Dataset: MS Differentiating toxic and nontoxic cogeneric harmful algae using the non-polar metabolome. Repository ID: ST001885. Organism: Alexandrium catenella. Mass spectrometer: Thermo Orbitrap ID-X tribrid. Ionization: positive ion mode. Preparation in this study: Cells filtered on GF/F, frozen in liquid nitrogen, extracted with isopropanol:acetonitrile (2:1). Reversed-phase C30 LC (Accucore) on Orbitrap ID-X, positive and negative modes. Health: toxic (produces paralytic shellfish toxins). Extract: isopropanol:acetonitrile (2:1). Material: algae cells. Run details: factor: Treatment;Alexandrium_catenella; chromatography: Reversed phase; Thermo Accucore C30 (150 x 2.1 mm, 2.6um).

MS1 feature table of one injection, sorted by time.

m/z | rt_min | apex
779.549 | 2.40 | 8.8e5
712.515 | 2.40 | 8.5e5
833.481 | 2.40 | 8.3e5
1360.070 | 2.40 | 8.2e5
823.575 | 2.40 | 7.3e5
864.583 | 2.40 | 6.7e5
854.576 | 2.40 | 6.0e5
713.585 | 2.40 | 5.9e5
954.538 | 2.40 | 5.4e5
353.266 | 2.41 | 4.5e6
331.284 | 2.41 | 1.6e6
313.274 | 2.41 | 1.3e6
427.195 | 2.41 | 1.1e6
835.497 | 2.41 | 4.8e5
707.503 | 2.41 | 4.6e5
391.342 | 2.42 | 3.1e6
774.594 | 2.42 | 2.4e6
406.329 | 2.42 | 1.7e6
735.523 | 2.42 | 1.3e6
348.311 | 2.42 | 7.6e5
1760.085 | 2.42 | 6.4e5
828.547 | 2.42 | 5.6e5
674.463 | 2.42 | 5.3e5
809.572 | 2.42 | 4.7e5
581.399 | 2.42 | 4.7e5
1743.059 | 2.42 | 4.2e5
822.534 | 2.43 | 4.5e6
730.568 | 2.43 | 4.0e6
408.308 | 2.43 | 2.5e6
691.497 | 2.43 | 1.2e6
950.708 | 2.43 | 1.1e6
828.526 | 2.43 | 9.6e5
846.536 | 2.43 | 7.0e5
654.437 | 2.43 | 5.6e5
714.390 | 2.43 | 5.4e5
834.485 | 2.43 | 5.3e5
845.593 | 2.43 | 5.3e5
964.724 | 2.43 | 4.5e5
702.552 | 2.43 | 4.1e5
643.436 | 2.44 | 2.9e6
918.609 | 2.44 | 2.3e6
625.425 | 2.44 | 2.0e6
369.298 | 2.44 | 1.9e6
628.195 | 2.44 | 1.5e6
647.471 | 2.44 | 1.2e6
714.605 | 2.44 | 8.8e5
582.407 | 2.44 | 8.4e5
565.404 | 2.44 | 8.1e5
990.579 | 2.44 | 7.5e5
732.616 | 2.44 | 6.9e5
173.448 | 2.44 | 6.0e5
915.575 | 2.44 | 4.5e5
827.583 | 2.44 | 4.2e5
940.651 | 2.44 | 4.1e5
347.316 | 2.45 | 4.6e6
818.578 | 2.45 | 3.7e6
908.661 | 2.45 | 3.5e6
902.614 | 2.45 | 2.1e6
392.373 | 2.45 | 2.0e6
1002.680 | 2.45 | 1.2e6
338.342 | 2.45 | 1.1e6
228.196 | 2.45 | 1.0e6
900.598 | 2.45 | 1.0e6
812.589 | 2.45 | 9.5e5
897.561 | 2.45 | 7.7e5
436.400 | 2.45 | 7.4e5
910.640 | 2.45 | 7.3e5
384.347 | 2.45 | 6.9e5
643.397 | 2.45 | 6.2e5
740.552 | 2.45 | 5.1e5
861.543 | 2.45 | 5.1e5
1016.695 | 2.45 | 4.7e5
1275.820 | 2.45 | 4.2e5
879.554 | 2.45 | 4.2e5
582.458 | 2.45 | 4.1e5
538.431 | 2.45 | 4.1e5
802.583 | 2.46 | 4.1e6
800.567 | 2.46 | 1.6e6
430.353 | 2.46 | 6.8e5
641.381 | 2.46 | 5.7e5
434.420 | 2.46 | 5.5e5
915.595 | 2.46 | 4.9e5
303.289 | 2.47 | 1.1e6
696.526 | 2.47 | 8.6e5
603.444 | 2.47 | 4.7e5
866.578 | 2.48 | 1.1e6
926.636 | 2.48 | 8.5e5
878.614 | 2.49 | 2.1e6
906.646 | 2.49 | 1.7e6
902.395 | 2.49 | 1.3e6
664.478 | 2.49 | 7.1e5
904.593 | 2.50 | 2.7e6
883.570 | 2.50 | 2.3e6
930.426 | 2.50 | 8.7e5
688.494 | 2.50 | 8.4e5
972.473 | 2.50 | 6.7e5
559.418 | 2.50 | 6.1e5
760.536 | 2.50 | 6.0e5
429.405 | 2.50 | 5.8e5
582.494 | 2.50 | 4.8e5
986.489 | 2.50 | 4.6e5
846.609 | 2.51 | 4.1e6
566.463 | 2.51 | 5.3e5
764.487 | 2.51 | 4.5e5
700.479 | 2.51 | 4.4e5
431.384 | 2.51 | 3.3e6
473.431 | 2.51 | 9.4e5
652.500 | 2.51 | 8.9e5
538.468 | 2.51 | 8.8e5
784.476 | 2.51 | 4.5e5
868.570 | 2.52 | 3.2e6
515.392 | 2.52 | 7.5e5
487.447 | 2.52 | 4.2e5
728.510 | 2.52 | 4.2e5
832.636 | 2.52 | 4.1e5
780.541 | 2.53 | 1.5e6
742.583 | 2.53 | 5.6e5
852.620 | 2.54 | 1.5e6
449.384 | 2.54 | 8.7e5
788.610 | 2.54 | 5.6e5
536.489 | 2.54 | 5.2e5
786.552 | 2.55 | 4.6e6
494.442 | 2.55 | 1.6e6
471.366 | 2.55 | 1.5e6
386.327 | 2.55 | 6.3e5
450.415 | 2.56 | 2.0e6
744.583 | 2.56 | 8.2e5
492.462 | 2.56 | 7.2e5
522.436 | 2.56 | 7.0e5
608.473 | 2.56 | 6.5e5
628.473 | 2.56 | 5.7e5
819.523 | 2.56 | 4.4e5
405.357 | 2.57 | 2.5e6
312.326 | 2.57 | 9.8e5
700.557 | 2.57 | 7.5e5
734.521 | 2.57 | 4.1e5
427.339 | 2.58 | 2.3e6
926.636 | 2.58 | 1.5e6
830.578 | 2.58 | 1.2e6
802.477 | 2.58 | 5.5e5
728.567 | 2.59 | 3.6e6
1880.026 | 2.59 | 8.9e5
848.588 | 2.59 | 8.9e5
790.574 | 2.59 | 8.6e5
605.420 | 2.59 | 5.3e5
328.321 | 2.59 | 4.7e5
906.600 | 2.59 | 4.6e5
814.568 | 2.59 | 4.6e5
1030.646 | 2.59 | 4.6e5
862.619 | 2.59 | 4.2e5
1875.071 | 2.60 | 4.5e6
974.583 | 2.60 | 2.8e6
830.563 | 2.60 | 1.2e6
950.564 | 2.60 | 1.2e6
1016.631 | 2.60 | 6.7e5
972.549 | 2.60 | 6.7e5
990.643 | 2.60 | 4.8e5
847.576 | 2.60 | 4.5e5
396.326 | 2.60 | 4.0e5
546.437 | 2.61 | 7.7e5
813.536 | 2.61 | 6.7e5
740.568 | 2.61 | 4.1e5
378.358 | 2.62 | 4.4e6
361.331 | 2.62 | 3.3e6
406.389 | 2.62 | 1.6e6
806.557 | 2.62 | 1.6e6
762.552 | 2.62 | 1.0e6
656.531 | 2.62 | 9.6e5
756.562 | 2.62 | 8.7e5
802.547 | 2.62 | 7.0e5
450.379 | 2.62 | 5.6e5
856.578 | 2.62 | 5.3e5
828.547 | 2.62 | 5.3e5
1019.495 | 2.62 | 4.8e5
437.345 | 2.62 | 4.7e5
448.436 | 2.62 | 4.6e5
843.558 | 2.62 | 1.8e6
455.334 | 2.62 | 1.5e6
383.313 | 2.62 | 1.4e6
612.505 | 2.62 | 1.2e6
478.410 | 2.62 | 1.0e6
643.436 | 2.62 | 6.4e5
848.513 | 2.62 | 4.9e5
701.677 | 2.62 | 4.2e5
826.604 | 2.63 | 4.0e6
385.390 | 2.63 | 1.1e6
936.568 | 2.63 | 6.9e5
386.411 | 2.63 | 5.9e5
414.442 | 2.63 | 5.8e5
681.495 | 2.63 | 4.4e5
415.342 | 2.63 | 4.0e5
363.335 | 2.64 | 2.3e6
703.680 | 2.64 | 1.7e6
284.295 | 2.64 | 1.1e6
317.305 | 2.64 | 9.9e5
753.612 | 2.64 | 9.5e5
854.635 | 2.64 | 9.5e5
342.350 | 2.64 | 6.3e5
334.332 | 2.64 | 5.9e5
806.533 | 2.64 | 5.1e5
